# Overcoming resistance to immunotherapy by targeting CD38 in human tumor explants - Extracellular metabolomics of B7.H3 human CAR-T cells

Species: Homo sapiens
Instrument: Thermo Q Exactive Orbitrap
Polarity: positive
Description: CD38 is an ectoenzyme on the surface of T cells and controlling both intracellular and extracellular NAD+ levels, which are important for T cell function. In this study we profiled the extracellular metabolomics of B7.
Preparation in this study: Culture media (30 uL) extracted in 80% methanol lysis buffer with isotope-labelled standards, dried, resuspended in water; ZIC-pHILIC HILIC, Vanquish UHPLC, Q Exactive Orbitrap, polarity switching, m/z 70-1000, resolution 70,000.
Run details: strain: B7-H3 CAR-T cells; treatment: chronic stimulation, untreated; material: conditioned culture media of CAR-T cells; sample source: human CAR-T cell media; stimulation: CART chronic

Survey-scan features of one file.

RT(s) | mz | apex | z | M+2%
548 | 385.150 | 4.7e6 | - | -
550 | 131.053 | 1.4e7 | - | -
552 | 101.071 | 5.9e6 | - | -
553 | 229.118 | 4.5e7 | 1 | 1
553 | 146.093 | 3.6e7 | 1 | -
554 | 122.071 | 5.5e6 | - | -
556 | 101.071 | 2.1e7 | - | -
557 | 84.045 | 7.2e7 | 1 | -
557 | 169.058 | 3.6e7 | 1 | -
557 | 147.070 | 1.2e7 | - | -
557 | 151.048 | 5.6e6 | - | -
557 | 147.029 | 3.5e6 | - | -
558 | 130.050 | 1.3e9 | 1 | 1
558 | 104.107 | 3.1e7 | - | -
558 | 102.055 | 6.2e6 | 1 | -
558 | 249.108 | 5.5e6 | - | -
558 | 131.047 | 4.9e6 | - | -
558 | 177.124 | 4.3e6 | - | -
560 | 147.077 | 1.5e9 | 1 | 1
560 | 84.044 | 7.4e7 | 1 | -
560 | 171.077 | 3.3e7 | 1 | -
560 | 101.071 | 2.0e7 | - | -
560 | 148.073 | 1.2e7 | - | -
560 | 146.082 | 9.4e6 | - | -
561 | 130.057 | 3.6e6 | - | -
561 | 190.119 | 3.6e6 | - | -
562 | 133.061 | 3.5e7 | - | -
565 | 116.034 | 9.6e6 | 1 | -
565 | 126.022 | 6.4e6 | - | -
565 | 128.071 | 5.1e6 | 1 | -
566 | 250.092 | 4.4e6 | - | -
568 | 133.061 | 1.7e8 | 1 | 1
568 | 87.055 | 1.4e7 | 1 | -
568 | 268.103 | 5.1e6 | 1 | -
569 | 116.034 | 1.1e7 | 1 | -
570 | 423.111 | 6.7e6 | 1 | 4
571 | 155.043 | 1.3e7 | 1 | -
571 | 90.055 | 6.2e6 | 1 | -
574 | 263.087 | 4.1e6 | 1 | -
576 | 227.114 | 4.5e7 | 1 | -
576 | 104.071 | 9.4e6 | 1 | -
577 | 203.114 | 3.6e7 | 1 | -
580 | 132.102 | 1.7e7 | 1 | -
580 | 144.066 | 6.7e6 | 1 | -
580 | 180.087 | 5.2e6 | 1 | -
581 | 162.076 | 3.5e7 | 1 | 1
581 | 76.039 | 1.0e7 | - | -
583 | 156.077 | 8.3e7 | - | -
583 | 114.091 | 4.6e6 | 1 | -
583 | 116.071 | 3.5e6 | - | -
584 | 110.071 | 1.1e7 | - | -
585 | 106.050 | 8.3e7 | 1 | 1
585 | 148.061 | 6.7e7 | - | -
585 | 118.061 | 1.3e7 | 1 | -
585 | 76.039 | 1.3e7 | 1 | -
585 | 175.072 | 7.9e6 | 1 | -
585 | 88.039 | 5.6e6 | 1 | -
586 | 212.095 | 5.1e7 | 1 | 4
586 | 247.140 | 1.9e7 | 1 | -
586 | 125.071 | 4.0e6 | 1 | -
587 | 242.077 | 6.5e7 | 1 | 1
588 | 291.119 | 4.2e6 | 1 | -
591 | 76.039 | 6.1e6 | - | -
592 | 148.061 | 5.4e8 | 1 | 1
592 | 154.074 | 1.4e7 | - | -
592 | 164.074 | 4.7e6 | 1 | -
593 | 184.074 | 1.5e8 | 1 | 1
593 | 84.045 | 2.5e7 | 1 | -
593 | 102.055 | 2.1e7 | 1 | -
593 | 113.071 | 4.8e6 | 1 | -
593 | 409.193 | 4.4e6 | 1 | -
593 | 136.064 | 3.6e6 | - | -
594 | 104.107 | 1.0e7 | - | -
594 | 131.053 | 9.4e6 | 1 | -
594 | 262.051 | 6.4e6 | - | -
594 | 116.071 | 4.6e6 | 1 | -
594 | 148.055 | 4.1e6 | - | -
595 | 176.103 | 8.9e7 | 1 | 1
595 | 159.077 | 7.5e7 | 1 | 1
595 | 198.085 | 8.0e6 | 1 | 2
596 | 134.045 | 3.8e6 | - | -
602 | 220.082 | 9.0e6 | 1 | -
603 | 134.045 | 5.7e7 | 1 | 1
603 | 88.039 | 8.6e6 | 1 | -
603 | 199.044 | 7.8e6 | 1 | -
603 | 116.034 | 4.4e6 | - | -
606 | 118.086 | 5.5e6 | - | -
607 | 156.077 | 3.6e7 | - | -
607 | 309.129 | 3.8e6 | - | -
609 | 277.151 | 3.6e7 | 1 | -
610 | 118.086 | 5.1e6 | - | -
614 | 166.071 | 2.3e8 | - | -
614 | 310.113 | 8.8e6 | 1 | 2
619 | 166.071 | 2.6e8 | 1 | 1
619 | 276.119 | 3.1e7 | 1 | 2
619 | 120.066 | 8.5e6 | 1 | -
621 | 205.082 | 3.8e6 | 1 | -
624 | 118.086 | 5.2e6 | - | -
624 | 176.067 | 4.4e6 | 1 | -
625 | 298.053 | 3.8e6 | 1 | 9
